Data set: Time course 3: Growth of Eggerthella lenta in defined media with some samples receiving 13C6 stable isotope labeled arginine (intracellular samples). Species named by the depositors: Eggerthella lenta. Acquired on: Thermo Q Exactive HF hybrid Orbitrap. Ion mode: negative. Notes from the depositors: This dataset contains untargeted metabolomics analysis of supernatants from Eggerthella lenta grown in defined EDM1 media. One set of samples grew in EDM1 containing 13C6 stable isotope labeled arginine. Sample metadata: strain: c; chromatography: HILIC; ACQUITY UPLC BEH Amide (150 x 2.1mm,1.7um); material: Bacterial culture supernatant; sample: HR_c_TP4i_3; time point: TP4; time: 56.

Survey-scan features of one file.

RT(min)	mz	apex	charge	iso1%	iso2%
6.71	442.6585	9.4e4	-	-	-
6.71	469.7131	9.0e4	-	-	-
6.71	465.7187	7.1e4	-	-	-
6.71	183.8346	5.5e4	-	-	-
6.71	418.6055	5.1e4	-	-	-
6.71	213.8734	4.9e4	-	-	-
6.71	436.6678	4.7e4	-	-	-
6.71	177.8451	3.6e4	-	-	-
6.71	88.0041	3.2e4	-	-	-
6.71	109.0295	2.7e4	-	-	-
6.71	189.8621	2.5e4	-	-	-
6.71	159.8547	2.5e4	-	-	-
6.72	197.7544	1.8e5	-	-	-
6.72	467.7162	1.0e5	-	-	-
6.72	138.8816	1.0e5	-	-	-
6.72	199.7506	7.9e4	-	-	-
6.72	126.8811	7.5e4	-	-	-
6.72	445.6758	7.4e4	-	-	-
6.72	140.8786	6.5e4	-	-	-
6.72	471.7102	6.3e4	-	-	-
6.72	185.8687	4.0e4	-	-	-
6.72	293.7415	3.0e4	-	-	-
6.72	176.8842	2.3e4	-	-	-
6.73	98.0249	1.1e5	-	-	-
6.73	255.8992	7.5e4	-	-	-
6.73	174.8873	6.4e4	-	-	-
6.73	186.8656	5.5e4	-	-	-
6.73	183.8715	5.4e4	-	-	-
6.73	128.8782	5.3e4	-	-	-
6.73	184.8765	3.3e4	-	-	-
6.73	208.8251	3.2e4	-	-	-
6.73	156.0125	2.8e4	-	-	-
6.73	189.8696	2.6e4	-	-	-
6.73	268.8482	2.5e4	-	-	-
6.73	382.6844	2.4e4	-	-	-
6.74	279.7674	1.7e5	-	-	-
6.74	260.8161	1.6e5	-	-	-
6.74	277.7704	1.6e5	-	-	-
6.74	121.9046	1.5e5	-	-	-
6.74	164.8976	1.3e5	-	-	-
